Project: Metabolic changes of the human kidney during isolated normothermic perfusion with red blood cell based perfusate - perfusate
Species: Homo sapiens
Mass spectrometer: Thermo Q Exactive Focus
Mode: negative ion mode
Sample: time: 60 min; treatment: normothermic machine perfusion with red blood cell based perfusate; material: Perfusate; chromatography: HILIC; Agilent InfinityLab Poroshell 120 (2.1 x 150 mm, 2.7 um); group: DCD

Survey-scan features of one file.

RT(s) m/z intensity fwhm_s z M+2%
888 85.029 5.6e4 44 - -
889 78.958 2.1e5 12 - -
890 78.959 1.9e5 3 - -
890 119.001 5.1e4 2 - -
890 174.895 2.0e5 2 - -
890 174.012 6.6e4 328 - -
891 175.006 5.1e4 5 - -
891 174.893 1.6e5 1 - -
891 118.999 4.1e4 4 - -
893 76.970 6.0e4 5 - -
893 174.909 3.1e4 2 - -
894 175.017 2.0e5 5 - -
894 78.959 1.6e5 9 - -
894 174.907 4.7e4 13 - -
898 638.006 7.3e4 197 1 -
899 174.907 3.6e4 4 - -
899 174.899 5.6e4 23 - -
899 140.986 5.9e4 2 - -
899 156.893 3.2e4 34 - -
900 119.070 5.2e4 2 - -
901 78.958 2.0e5 6 - -
901 125.900 3.6e4 4 - -
902 175.019 1.9e5 3 - -
903 175.018 1.9e5 23 - -
904 87.045 4.2e4 29 - -
904 78.959 1.7e5 8 - -
904 76.970 5.9e4 12 - -
905 174.893 1.6e5 2 - -
906 78.958 1.8e5 3 - -
907 103.040 1.5e5 141 1 -
907 196.903 3.3e4 1 - -
908 174.900 5.4e4 9 - -
908 119.070 4.6e4 5 - -
910 173.744 3.1e4 2 - -
910 176.182 2.9e4 5 - -
911 179.056 2.9e4 11 - -
912 78.958 1.9e5 4 - -
913 125.900 4.2e4 6 - -
914 175.020 1.7e5 8 - -
916 125.900 4.2e4 12 - -
916 78.958 1.8e5 10 - -
916 76.970 6.1e4 11 - -
917 115.007 2.3e5 62 - -
917 80.975 1.4e5 38 - -
917 174.907 3.7e4 13 - -
918 175.006 4.1e4 6 - -
919 414.859 3.1e4 14 - -
920 174.893 1.5e5 10 - -
920 358.906 4.9e4 144 - -
921 175.020 1.6e5 9 - -
921 78.958 1.8e5 7 - -
921 136.991 6.1e4 28 - -
923 113.024 3.0e4 27 - -
924 583.975 5.0e4 128 - -
926 76.970 6.1e4 2 - -
926 88.988 1.5e5 221 - -
928 179.056 2.9e4 18 - -
929 169.087 3.2e4 14 - -
929 174.893 1.5e5 7 - -
929 76.970 6.0e4 6 - -
929 119.069 5.3e4 8 - -
930 78.958 1.9e5 6 - -
930 74.033 3.9e4 471 - -
932 78.958 1.8e5 14 - -
933 196.903 2.9e4 7 - -
934 78.959 1.0e5 1 - -
934 125.900 3.4e4 4 - -
935 76.970 5.9e4 5 - -
936 175.020 1.6e5 3 - -
937 125.900 3.3e4 6 - -
937 196.903 2.9e4 4 - -
938 159.077 2.9e4 5 - -
939 76.970 6.3e4 3 - -
939 88.040 6.5e4 122 - -
940 131.071 7.3e4 413 - -
941 140.986 8.1e4 45 - -
941 175.017 1.7e5 8 - -
941 119.069 5.3e4 10 - -
942 125.900 3.7e4 5 - -
942 76.970 7.1e4 5 - -
942 118.999 4.5e4 10 - -
943 96.977 8.8e4 113 - -
944 78.958 1.7e5 11 - -
944 196.903 3.0e4 9 - -
945 174.893 1.6e5 7 - -
945 113.024 2.9e4 23 - -
947 90.028 5.9e4 198 - -
947 125.900 4.1e4 5 - -
947 136.991 5.5e4 14 - -
947 175.005 3.2e4 5 - -
947 174.907 3.2e4 18 - -
947 156.895 3.0e4 40 - -
947 196.903 3.0e4 5 - -
948 78.958 1.7e5 12 - -
948 76.970 6.4e4 8 - -
948 175.017 1.4e5 3 - -
948 174.908 3.6e4 5 - -
949 174.893 1.5e5 4 - -
949 124.040 6.8e4 62 - -
950 103.004 5.4e4 258 - -
951 272.888 1.3e5 214 - -
951 78.959 1.2e5 8 - -
952 125.900 4.2e4 6 - -
952 179.056 3.0e4 11 - -
954 119.001 4.9e4 15 - -
955 76.970 6.6e4 8 - -
955 115.007 2.2e5 45 1 -
955 80.975 1.2e5 86 - -
956 125.900 3.7e4 5 - -
956 173.104 2.6e5 23 - -
956 175.019 1.7e5 20 - -
956 85.029 5.7e4 207 - -
957 78.958 1.7e5 4 - -
957 175.006 3.4e4 15 - -
957 125.900 3.0e4 5 - -
958 140.121 5.4e4 23 - -
959 185.140 7.2e4 20 - -
959 131.082 2.2e5 27 - -
960 175.021 1.2e5 3 - -
960 119.070 4.6e4 6 - -
960 159.078 3.1e4 7 - -
961 183.130 1.5e5 24 - -
961 78.958 1.6e5 6 - -
961 174.893 1.3e5 2 - -
962 105.019 1.3e5 88 - -
962 96.977 9.0e4 23 - -
962 76.970 6.5e4 5 - -
963 175.020 1.4e5 4 - -
963 78.959 1.1e5 3 - -
963 125.900 3.3e4 3 - -
964 78.958 1.7e5 7 - -
964 119.001 5.3e4 3 - -
965 113.024 2.9e4 5 - -
965 272.882 3.0e4 5 - -
965 119.069 5.2e4 6 - -
966 174.893 1.3e5 3 - -
967 174.907 3.4e4 14 - -
967 125.900 3.7e4 4 - -
968 175.020 1.5e5 3 - -
968 76.970 6.9e4 4 - -
970 174.896 1.7e5 6 - -
971 125.900 3.5e4 4 - -
972 175.019 1.6e5 5 - -
972 119.070 5.4e4 5 - -
972 140.986 6.7e4 5 - -
973 125.900 3.4e4 6 - -
973 78.958 1.6e5 2 - -
973 118.999 4.4e4 4 - -
973 175.016 9.7e4 2 - -
974 78.958 1.5e5 5 - -
974 111.009 7.1e4 99 - -
975 76.970 6.6e4 6 - -
976 174.893 1.0e5 1 - -
976 103.040 1.7e5 274 - -
977 76.970 6.4e4 6 - -
978 175.018 1.6e5 4 - -
979 119.069 5.5e4 8 - -
979 174.893 1.4e5 1 - -
979 140.986 8.7e4 37 - -
979 118.999 4.5e4 4 - -
979 125.900 3.8e4 4 - -
980 78.958 1.5e5 6 - -
983 92.034 2.3e5 230 - -
983 174.892 1.1e5 2 - -
983 78.958 1.5e5 15 - -
984 76.970 6.5e4 17 - -
984 175.005 3.3e4 20 - -
985 175.014 4.0e4 2 - -
985 119.070 4.7e4 2 - -
987 175.018 1.5e5 8 - -
988 174.893 1.4e5 4 - -
990 119.069 5.2e4 12 - -
990 78.958 1.4e5 8 - -
990 96.977 8.5e4 9 - -
991 125.900 3.8e4 9 - -
992 174.907 3.4e4 14 - -
993 78.958 1.8e5 10 - -
993 175.017 1.6e5 2 - -
993 174.893 1.2e5 2 - -
993 118.999 4.4e4 9 - -
995 105.019 1.3e5 25 - -
995 175.018 1.5e5 6 - -
995 96.977 9.1e4 20 - -
995 119.069 5.2e4 6 - -
998 175.020 1.4e5 2 - -
998 125.900 3.1e4 9 - -
999 174.893 1.4e5 3 - -
999 118.999 4.6e4 5 - -
1000 124.040 6.6e4 28 - -
1000 175.006 4.0e4 7 - -
1001 76.970 6.9e4 5 - -
1001 174.900 6.0e4 17 - -
1002 78.958 1.4e5 12 - -
1002 228.009 3.0e4 8 - -
1003 119.000 5.2e4 9 - -
1005 175.018 1.6e5 8 - -
1005 119.070 5.4e4 5 - -
1005 78.958 1.4e5 3 - -
1006 76.970 5.9e4 3 - -
1007 115.007 1.9e5 12 - -
